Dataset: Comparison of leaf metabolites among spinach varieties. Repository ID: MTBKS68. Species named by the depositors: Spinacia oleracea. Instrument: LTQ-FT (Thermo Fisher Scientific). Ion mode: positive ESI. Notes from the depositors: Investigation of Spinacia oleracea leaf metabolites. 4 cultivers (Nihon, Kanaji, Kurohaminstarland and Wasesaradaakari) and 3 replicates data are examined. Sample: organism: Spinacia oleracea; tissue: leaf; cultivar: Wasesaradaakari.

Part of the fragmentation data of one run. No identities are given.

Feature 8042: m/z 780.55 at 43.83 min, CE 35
355.87[0.05]; 444.66[0.02]; 446.29[0.15]; 500.50[1.00]; 501.39[0.32]; 502.37[0.38]; 518.24[0.24]; 519.34[0.09]
520.32[0.14]; 594.89[0.07]; 596.47[0.09]; 639.88[0.03]

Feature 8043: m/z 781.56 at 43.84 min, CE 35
401.62[0.05]; 443.65[0.08]; 500.42[0.71]; 501.54[0.38]; 502.44[0.65]; 503.25[0.03]; 518.37[0.39]; 519.34[0.32]
520.34[1.00]; 521.32[0.16]; 597.73[0.09]; 598.55[0.05]; 760.25[0.10]

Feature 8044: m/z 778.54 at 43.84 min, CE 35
431.15[0.12]; 500.33[1.00]; 518.26[0.78]; 595.22[0.20]; 718.66[0.11]

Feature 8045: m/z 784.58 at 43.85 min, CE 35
265.42[0.07]; 443.29[0.06]; 502.32[0.72]; 504.42[1.00]; 505.43[0.13]; 522.23[0.25]; 601.50[0.32]; 643.62[0.33]
766.45[0.10]

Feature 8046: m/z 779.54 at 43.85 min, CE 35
253.54[0.04]; 305.29[0.02]; 441.33[0.03]; 442.21[0.05]; 443.91[0.04]; 500.34[1.00]; 501.28[0.24]; 518.38[0.38]
519.32[0.06]; 595.38[0.06]; 623.50[0.01]; 719.53[0.01]

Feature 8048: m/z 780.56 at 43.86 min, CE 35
319.24[0.10]; 500.31[1.00]; 501.93[0.93]; 517.81[0.22]; 518.63[0.61]; 520.41[0.74]; 596.34[0.31]; 597.37[0.11]

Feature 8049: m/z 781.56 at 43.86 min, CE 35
442.45[0.04]; 500.27[0.90]; 501.40[0.31]; 502.38[0.72]; 503.00[0.18]; 503.65[0.15]; 518.22[0.22]; 519.48[0.28]
520.32[1.00]; 521.38[0.18]; 597.47[0.13]; 609.34[0.16]; 645.24[0.14]

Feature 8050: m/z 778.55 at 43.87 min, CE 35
272.31[0.38]; 441.29[0.05]; 500.33[1.00]; 518.45[0.49]; 595.03[0.19]; 615.24[0.08]; 646.47[0.18]; 732.28[0.08]
742.58[0.08]

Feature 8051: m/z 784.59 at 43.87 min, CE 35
387.21[0.13]; 502.29[1.00]; 503.37[0.32]; 504.32[0.79]; 520.47[0.41]; 522.48[0.46]; 601.66[0.16]; 752.30[0.07]

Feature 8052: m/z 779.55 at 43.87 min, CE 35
500.21[1.00]; 501.25[0.54]; 518.31[0.45]; 519.44[0.18]; 553.30[0.05]; 595.40[0.04]; 719.32[0.09]; 720.44[0.15]

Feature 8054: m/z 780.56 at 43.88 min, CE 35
499.99[0.18]; 502.30[0.45]; 518.21[0.25]; 518.88[0.20]; 520.31[1.00]

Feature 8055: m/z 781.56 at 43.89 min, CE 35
225.19[0.12]; 320.79[0.12]; 442.58[0.24]; 500.34[0.79]; 501.48[0.21]; 502.49[1.00]; 503.41[0.23]; 518.32[0.47]
519.19[0.19]; 520.16[0.52]; 521.10[0.22]; 597.63[0.09]; 598.39[0.06]; 640.44[0.07]; 652.27[0.06]; 659.39[0.19]
